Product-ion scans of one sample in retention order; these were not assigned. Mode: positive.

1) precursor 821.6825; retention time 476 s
m/z;int
97.104;240
113.058;235
123.039;235
133.106;280
147.090;240
204.121;253
260.163;249
309.221;244
324.204;240
349.147;285
360.215;253
373.198;271
423.218;240
443.337;267
469.336;262
477.348;271
528.596;240
537.287;289
565.354;249
632.431;244
635.364;240
666.862;253
761.471;271
786.052;244
817.558;298
818.224;240
818.560;588
819.564;999

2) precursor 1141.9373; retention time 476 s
m/z;int
121.106;495
159.109;475
172.033;485
211.983;485
223.133;485
233.115;514
283.156;514
333.171;594
362.930;524
465.059;524
514.170;504
516.364;465
521.933;485
535.342;475
559.290;465
561.413;594
562.403;603
577.399;900
589.406;999
616.418;495
677.443;673
698.497;584
713.465;504
721.505;475
739.502;475
1131.392;485
1137.740;495
1140.292;514

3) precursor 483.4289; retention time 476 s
m/z;int
82.048;706
147.121;758
148.085;810
170.008;689
208.098;672
209.117;810
215.109;672
217.033;568
219.103;672
221.047;586
227.191;672
258.178;551
261.197;999
297.354;689
321.249;672
349.268;534
361.345;706
380.841;689
382.329;586
393.988;534
420.131;775
438.198;758
441.329;655
463.362;620
473.277;551
480.355;930
481.371;844
481.805;655

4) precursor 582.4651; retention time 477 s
m/z;int
579.415;999

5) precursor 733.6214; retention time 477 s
m/z;int
91.058;306
135.086;249
267.154;329
305.132;511
317.171;298
323.151;235
401.226;480
429.191;262
447.267;284
449.233;240
476.302;289
493.369;262
503.299;298
558.265;235
558.519;253
577.439;284
599.425;271
619.433;426
623.474;244
631.727;235
663.474;240
675.512;302
692.492;249
729.510;449
730.472;306
730.544;249
731.512;999
731.697;249

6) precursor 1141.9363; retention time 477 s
m/z;int
215.034;561
265.965;628
275.173;542
313.273;542
333.126;533
425.216;504
425.495;494
453.223;523
459.322;561
477.357;475
571.408;475
589.401;590
589.457;656
593.377;466
599.466;580
600.455;475
608.292;609
614.388;485
617.433;552
619.258;466
650.471;466
658.381;494
680.576;523
691.498;475
723.459;523
762.426;580
1005.688;542
1139.826;999

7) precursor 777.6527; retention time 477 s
m/z;int
111.079;257
158.866;262
195.134;276
196.944;301
211.128;272
223.915;262
267.154;315
273.171;272
299.986;252
317.176;369
345.166;257
347.189;252
363.105;257
363.184;262
387.228;252
417.223;281
519.289;538
527.344;262
533.386;315
534.138;252
591.460;252
619.444;267
731.924;296
734.473;330
773.536;461
774.532;708
775.352;281
775.536;999

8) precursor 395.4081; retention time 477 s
m/z;int
95.085;326
105.070;954
107.085;212
109.100;309
117.069;208
119.086;298
129.068;270
131.078;437
131.094;340
133.096;305
135.115;215
137.128;264
143.083;458
144.091;250
145.101;999
146.103;420
147.118;427
157.100;399
159.113;576
160.118;278
161.131;205
173.130;357
185.133;264
199.153;278
201.167;357
213.163;395
257.227;350
289.300;260

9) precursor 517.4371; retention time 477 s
m/z;int
84.935;38
119.088;44
121.064;45
123.086;46
133.101;41
139.079;39
143.993;44
163.107;37
194.047;61
195.140;41
226.150;41
235.133;82
237.850;38
261.145;999
261.189;39
262.148;246
262.192;50
263.163;74
275.166;40
279.152;39
280.233;40
289.195;40
313.217;38
361.272;38
371.880;39
441.365;63
514.394;39
515.368;160

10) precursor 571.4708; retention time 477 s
m/z;int
115.112;313
173.149;527
174.157;258
175.130;248
231.191;300
243.170;196
289.168;417
311.216;355
315.156;999
316.149;303
317.171;864
318.183;193
337.123;196
346.264;189
371.231;217
371.263;238
457.333;231
465.261;203
503.356;196
504.372;214
513.400;231
533.407;269
551.025;193
568.374;245
568.427;320
568.871;300
569.313;355
569.381;548

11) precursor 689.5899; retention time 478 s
m/z;int
143.083;301
183.093;228
261.148;247
267.121;347
279.146;309
307.151;405
323.159;243
345.165;320
347.185;224
359.175;324
359.218;239
361.229;521
363.220;336
407.247;266
408.249;313
415.197;266
415.234;289
419.231;262
430.197;247
433.222;768
435.270;228
644.758;278
654.448;251
657.412;274
685.476;239
686.947;301
687.487;999
687.937;270

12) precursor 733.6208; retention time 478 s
m/z;int
123.044;296
147.126;385
162.106;296
194.131;368
208.109;329
235.131;474
239.127;301
249.140;318
267.156;335
281.126;301
299.264;307
305.138;301
307.150;374
313.164;301
322.966;363
375.216;307
377.224;346
386.212;324
389.199;324
395.238;329
423.243;519
432.291;324
448.265;324
477.354;340
715.521;363
729.496;502
730.535;999
731.494;926

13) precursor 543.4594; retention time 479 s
m/z;int
91.058;47
93.069;50
139.074;65
142.937;47
157.104;49
163.116;130
167.111;56
184.883;49
189.908;48
193.095;63
229.288;53
243.125;49
247.176;49
261.146;999
262.152;269
277.136;50
287.140;53
287.165;47
289.181;48
290.153;51
291.155;62
291.193;65
317.176;48
347.220;49
383.334;59
431.832;62
477.360;56
541.382;102

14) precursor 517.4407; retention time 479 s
m/z;int
128.066;32
161.130;31
235.131;49
261.146;999
262.150;324
275.156;49
458.347;38
514.411;34
515.373;102

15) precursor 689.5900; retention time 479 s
m/z;int
84.978;211
108.986;203
165.101;196
216.890;203
225.147;193
226.968;311
267.134;300
335.109;200
347.213;243
347.289;250
351.232;243
353.094;200
361.260;999
362.269;300
363.254;260
396.812;200
403.305;196
433.244;407
630.484;257
643.470;250
647.565;207
686.515;332
686.535;271
686.551;278
686.604;211
687.511;457
687.550;903
688.012;200

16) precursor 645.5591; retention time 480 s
m/z;int
97.111;166
215.160;163
249.161;166
251.101;169
263.135;175
266.163;160
281.963;188
291.917;175
317.195;232
329.257;301
335.209;232
347.246;611
348.248;201
363.243;439
387.234;276
393.254;191
446.378;266
476.314;222
533.413;163
554.389;163
562.901;185
572.267;188
587.437;207
612.447;163
628.790;163
636.774;175
643.517;999
643.738;197

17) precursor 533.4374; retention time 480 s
m/z;int
127.087;288
191.127;320
207.121;378
228.841;301
231.218;320
235.144;461
249.126;730
249.221;301
259.172;275
275.147;634
277.165;596
279.173;288
319.258;301
333.211;275
363.881;352
379.841;455
405.154;327
407.321;288
466.423;314
476.383;282
481.008;288
493.399;352
499.336;307
515.376;288
530.455;327
531.391;999
531.431;435
531.437;769

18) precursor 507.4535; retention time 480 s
m/z;int
95.095;67
112.087;65
119.094;61
125.006;64
144.899;66
163.126;55
167.115;61
173.091;72
173.151;54
194.171;67
203.228;51
208.185;57
210.235;57
223.147;999
224.150;99
225.163;65
249.098;92
249.160;219
261.167;54
341.311;52
375.200;55
461.805;70
477.317;56
477.399;55
488.359;59
504.386;84
505.418;169
505.474;57

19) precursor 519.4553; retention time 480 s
m/z;int
93.087;118
95.092;110
96.870;95
109.121;110
131.090;105
133.145;113
145.115;143
184.913;113
187.044;100
217.132;115
221.125;98
235.147;496
236.152;120
238.121;105
248.926;100
261.165;999
262.166;258
265.158;128
265.226;110
269.796;100
275.179;210
288.117;133
384.724;120
447.313;118
450.368;105
451.375;130
516.414;130
517.425;723

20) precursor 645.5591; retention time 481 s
m/z;int
129.029;155
157.118;160
158.983;166
209.095;250
217.098;155
226.127;166
233.057;163
235.190;158
302.210;149
315.161;236
317.192;276
318.140;149
319.216;217
347.240;484
348.245;217
349.182;205
361.225;287
361.250;188
391.275;174
512.672;155
541.653;169
545.403;214
559.458;152
596.485;160
597.788;152
605.441;152
620.723;158
643.501;999

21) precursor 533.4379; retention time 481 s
m/z;int
107.091;177
138.108;207
139.120;215
186.990;224
223.148;327
223.175;215
249.131;323
250.132;189
251.147;189
252.889;189
275.189;271
277.160;194
280.188;185
282.321;172
288.192;194
289.158;172
289.199;198
301.356;198
312.364;189
332.225;177
332.900;177
334.833;194
344.266;241
349.234;202
417.142;202
475.386;185
530.417;189
531.433;999

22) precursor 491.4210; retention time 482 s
m/z;int
109.113;195
109.979;217
135.128;277
147.095;310
150.145;310
153.116;228
155.053;261
163.007;234
175.003;212
217.131;239
219.072;244
225.147;212
226.103;331
233.133;179
235.151;999
249.133;212
261.139;244
290.238;212
330.256;195
365.290;217
371.251;201
403.160;201
406.324;195
471.281;228
475.421;195
488.316;206
488.421;190
489.394;234

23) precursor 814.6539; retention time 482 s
m/z;int
124.081;398
175.138;376
235.142;376
238.173;376
251.136;579
276.213;427
319.163;405
333.208;369
343.266;376
366.168;369
376.164;398
417.321;586
438.409;456
461.391;463
485.297;376
486.327;420
489.339;695
533.419;500
582.421;384
587.500;384
602.440;376
786.584;637
788.074;398
810.647;681
811.618;811
812.566;500
812.636;999
812.706;485

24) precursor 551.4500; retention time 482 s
m/z;int
68.992;351
85.933;313
107.100;366
121.106;320
135.114;328
140.106;328
155.072;366
167.106;358
168.077;366
169.049;404
170.096;435
186.135;381
199.046;328
208.162;343
239.125;999
252.089;343
255.115;374
295.157;534
307.199;427
313.276;603
325.215;351
367.248;320
490.882;336
508.350;465
519.733;435
548.370;480
549.404;839
549.506;328

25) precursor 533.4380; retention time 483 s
m/z;int
93.073;283
104.092;313
116.136;271
184.824;277
235.095;283
249.103;638
251.124;559
275.130;331
275.164;295
277.164;283
280.164;283
307.874;421
308.055;307
334.260;331
337.193;349
349.228;295
362.341;277
427.234;283
449.281;999
449.322;295
449.367;319
453.239;301
481.464;283
498.099;349
513.393;277
518.936;313
531.360;728
531.391;957

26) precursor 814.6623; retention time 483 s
m/z;int
123.986;366
210.138;373
226.958;528
243.107;359
247.136;401
275.210;394
362.916;366
373.267;387
477.339;535
485.292;394
515.383;528
527.268;401
531.367;563
533.383;732
550.392;408
565.167;366
617.455;387
701.556;366
716.057;373
747.557;492
760.531;373
799.566;457
810.673;366
811.577;971
811.659;408
812.029;535
812.524;732
812.589;999

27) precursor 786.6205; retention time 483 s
m/z;int
129.991;392
163.077;392
200.952;405
218.090;329
226.951;639
259.161;354
279.140;360
291.170;316
301.719;354
351.156;348
365.134;405
378.200;329
473.326;323
477.365;405
478.245;310
485.297;316
489.236;367
503.302;316
531.378;487
535.238;316
627.123;342
719.396;601
782.552;386
782.713;500
783.532;999
783.788;323
784.544;759
784.563;999

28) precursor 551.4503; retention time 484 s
m/z;int
97.103;35
121.108;35
125.108;35
135.031;35
137.114;39
157.145;35
166.145;40
172.112;46
177.141;44
191.122;36
239.151;295
257.273;62
281.075;37
285.289;35
293.305;36
295.183;107
296.191;75
299.202;43
313.305;123
415.330;35
445.048;35
483.414;45
519.361;43
546.755;35
548.461;99
549.424;64
549.469;135
551.449;999

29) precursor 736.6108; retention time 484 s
m/z;int
126.833;16
156.060;17
163.122;18
185.063;36
197.994;18
229.126;17
242.178;17
261.164;16
320.288;33
337.235;18
365.253;17
395.278;20
408.393;16
482.358;41
483.366;17
485.331;17
486.387;18
492.357;22
503.374;17
574.552;20
574.825;19
582.946;17
720.020;18
733.560;54
733.599;78
734.076;17
734.602;45
736.610;999

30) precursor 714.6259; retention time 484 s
m/z;int
94.075;62
109.111;60
119.096;81
133.118;64
233.246;53
250.280;265
262.280;999
263.284;340
272.286;70
280.293;132
281.295;56
375.244;61
429.333;62
431.247;56
433.275;61
461.312;56
504.536;65
516.536;188
517.531;64
518.533;98
534.538;91
535.550;52
561.451;60
623.536;57
643.524;50
696.616;75
711.560;70
711.671;62

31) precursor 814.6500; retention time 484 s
m/z;int
209.111;34
231.120;62
321.244;50
353.227;43
365.173;40
485.374;33
493.867;34
515.466;48
533.430;80
544.419;41
549.414;33
557.451;33
612.503;33
655.408;40
662.012;37
749.649;35
767.122;45
786.610;39
810.632;42
811.664;60
811.673;38
811.684;79
812.163;34
812.624;55
812.666;83
812.884;35
813.146;33
814.657;999

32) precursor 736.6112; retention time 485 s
m/z;int
139.089;22
181.102;20
185.063;34
205.102;21
217.182;23
236.184;21
259.200;21
267.180;34
314.264;20
320.285;21
365.219;23
422.416;25
429.319;26
482.360;41
483.341;24
601.517;24
602.518;28
602.953;22
619.952;20
684.888;22
692.487;20
732.587;27
733.580;43
733.618;70
733.721;22
734.555;27
734.598;43
736.612;999

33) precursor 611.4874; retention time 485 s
m/z;int
131.097;12
177.141;11
178.090;14
185.149;12
201.159;12
255.274;12
264.268;11
267.192;13
271.015;12
301.193;11
317.203;26
329.164;18
349.312;14
359.239;16
360.282;15
411.410;16
440.336;12
545.486;11
570.152;13
570.414;13
576.433;13
590.473;12
592.577;11
608.508;35
608.817;40
609.148;53
609.492;49
611.489;999

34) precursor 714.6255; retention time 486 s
m/z;int
94.074;81
119.095;88
164.172;60
250.281;155
262.279;999
263.279;182
273.288;69
280.292;146
289.176;82
361.239;81
361.270;73
415.251;65
429.306;72
433.263;114
457.343;104
459.313;79
462.323;69
505.527;74
511.455;65
516.534;116
518.536;77
529.392;76
534.554;185
535.534;72
711.538;126
711.590;90
712.545;72
712.593;104

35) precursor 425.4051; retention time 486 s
m/z;int
72.088;45
105.081;40
107.103;48
116.073;39
121.113;45
123.094;53
145.112;45
149.148;44
157.115;51
163.140;55
171.134;39
177.152;54
200.187;46
201.179;37
205.141;37
211.169;43
225.181;43
239.216;41
249.179;52
250.726;35
254.811;48
271.238;52
273.285;50
291.102;57
357.383;55
376.439;37
385.217;38
425.405;999

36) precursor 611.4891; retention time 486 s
m/z;int
154.115;85
267.157;243
332.948;88
357.204;95
477.379;99
497.369;176
569.452;87
590.813;93
603.539;81
608.455;284
608.751;999
609.081;439
609.424;459
609.521;91
609.647;80
609.744;184

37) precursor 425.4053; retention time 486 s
m/z;int
97.102;527
105.076;527
106.030;483
109.101;637
117.154;461
129.065;538
135.121;615
143.087;483
144.081;571
145.102;582
149.137;736
159.079;977
163.156;483
173.099;505
183.117;505
185.137;637
189.120;505
200.884;582
203.152;725
237.178;549
257.199;505
292.920;483
295.246;505
366.398;483
393.349;604
410.752;494
411.369;999
423.308;538

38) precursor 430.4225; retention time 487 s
m/z;int
105.071;251
107.084;451
109.103;297
131.085;266
133.101;320
135.081;233
142.076;300
143.086;310
144.094;215
145.103;236
155.087;274
157.105;223
158.104;218
159.116;333
161.096;305
171.116;525
173.129;207
174.133;254
175.112;517
177.129;213
191.145;202
201.131;223
211.149;256
271.243;274
289.209;302
393.345;535
411.360;999
412.365;438

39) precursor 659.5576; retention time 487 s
m/z;int
127.111;73
147.115;94
167.116;74
180.046;78
233.078;103
247.173;81
249.150;66
278.156;74
280.792;66
287.173;66
307.155;66
309.883;66
317.175;209
333.213;80
347.228;79
377.240;93
399.172;66
399.213;109
401.229;277
402.227;163
403.246;999
404.252;369
405.226;74
405.259;88
407.248;109
431.307;79
592.385;71
657.482;665

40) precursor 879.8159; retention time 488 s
m/z;int
158.964;96
235.125;82
265.955;70
329.243;74
387.175;80
393.204;87
429.246;77
429.362;78
439.241;99
451.354;999
452.357;423
452.411;75
453.352;127
465.363;90
467.341;84
469.364;122
470.365;127
471.317;67
538.399;74
573.408;67
592.405;67
595.403;77
618.434;90
809.538;66
817.548;81
823.585;76
876.613;76
877.606;212

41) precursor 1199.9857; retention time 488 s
m/z;int
75.067;523
149.043;523
158.967;999
184.066;488
193.192;488
221.145;523
248.150;500
249.078;511
318.178;500
345.234;953
385.228;558
430.910;500
433.280;534
471.239;500
475.284;511
489.275;534
511.304;558
518.324;558
557.422;511
597.391;500
599.444;500
601.466;534
658.510;500
672.417;500
797.560;523
1197.648;558
1197.714;581
1197.809;744

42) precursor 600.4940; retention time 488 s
m/z;int
116.126;175
173.153;558
185.136;307
214.155;441
243.145;172
292.216;167
307.185;169
317.171;999
318.175;172
319.181;167
331.154;210
333.169;298
339.340;164
343.219;245
344.228;184
345.204;797
371.244;222
387.263;167
387.279;190
459.341;178
485.349;237
487.335;225
535.398;228
541.384;184
597.426;351
597.476;318
598.386;289
598.448;777

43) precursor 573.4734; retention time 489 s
m/z;int
125.095;39
292.161;31
315.155;30
316.167;34
317.175;999
318.178;198
319.183;37
571.408;41
571.446;55

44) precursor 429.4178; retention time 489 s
m/z;int
57.031;233
95.084;237
107.051;395
117.071;391
121.100;225
128.069;275
129.068;225
131.085;379
135.119;437
137.135;229
142.083;216
149.128;225
157.099;554
159.118;616
164.161;237
171.115;404
175.109;520
183.123;320
188.112;221
198.188;225
201.159;354
214.167;308
227.217;233
253.190;312
265.204;225
273.024;237
411.369;999
412.364;221

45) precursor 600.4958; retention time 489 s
m/z;int
173.154;499
185.132;160
193.148;116
214.156;158
231.195;126
233.113;146
235.141;118
311.224;109
315.160;105
317.172;999
318.180;118
319.188;251
333.169;105
343.233;128
345.205;989
346.211;105
370.273;121
371.255;188
371.287;132
372.242;151
429.285;153
486.349;172
487.322;126
503.363;158
504.369;147
543.387;139
597.422;207
597.472;318

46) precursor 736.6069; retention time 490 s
m/z;int
97.105;374
129.056;395
157.105;474
162.890;374
175.163;417
184.076;395
251.171;410
255.112;374
263.133;374
291.113;388
293.142;518
305.143;374
339.144;503
401.240;395
415.240;489
452.336;381
463.348;395
467.285;388
469.342;374
477.303;518
478.337;439
485.282;525
528.347;417
619.399;403
663.404;395
733.494;525
733.554;841
734.495;999

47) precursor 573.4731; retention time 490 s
m/z;int
315.171;33
317.187;999
318.191;260
319.197;60
571.436;41

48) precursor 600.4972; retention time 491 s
m/z;int
115.116;102
150.041;60
173.160;200
189.156;49
226.963;80
299.176;58
315.172;68
317.188;999
318.190;218
319.206;64
327.232;65
333.188;49
343.238;57
345.218;207
346.222;107
347.217;58
370.273;73
371.257;50
429.310;72
469.347;62
487.345;76
503.400;52
581.432;52
597.351;60
597.456;127
597.468;87
597.631;54
598.471;159

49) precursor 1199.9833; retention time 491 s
m/z;int
174.171;602
180.936;534
224.104;636
226.959;908
292.171;568
303.105;647
320.890;602
335.163;579
387.167;670
387.305;511
428.190;556
447.332;534
469.364;590
531.468;500
561.456;636
587.413;658
633.441;534
636.884;704
651.516;556
677.499;602
690.470;511
886.629;613
1021.727;613
1147.294;511
1178.767;545
1184.892;715
1195.939;590
1197.892;999

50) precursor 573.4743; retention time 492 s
m/z;int
261.160;37
277.159;37
291.174;40
291.207;45
315.177;35
317.187;999
318.192;151
319.201;86
320.205;33
437.807;30
571.428;32
571.480;46

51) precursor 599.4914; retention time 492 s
m/z;int
131.881;44
147.092;41
158.969;72
235.106;44
299.184;71
302.714;48
311.227;45
316.173;41
317.189;999
318.191;192
318.226;76
319.201;61
325.184;46
331.204;41
341.215;71
343.257;44
345.216;145
347.197;46
347.242;42
371.266;64
373.247;40
387.290;76
545.418;40
596.426;52
596.922;146
597.335;45
597.454;160
597.914;41

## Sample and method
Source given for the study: LapTop
MS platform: maXis
Study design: 47 runs from 96-well plate positions, measured on a maXis instrument.
Title: LapTop v2
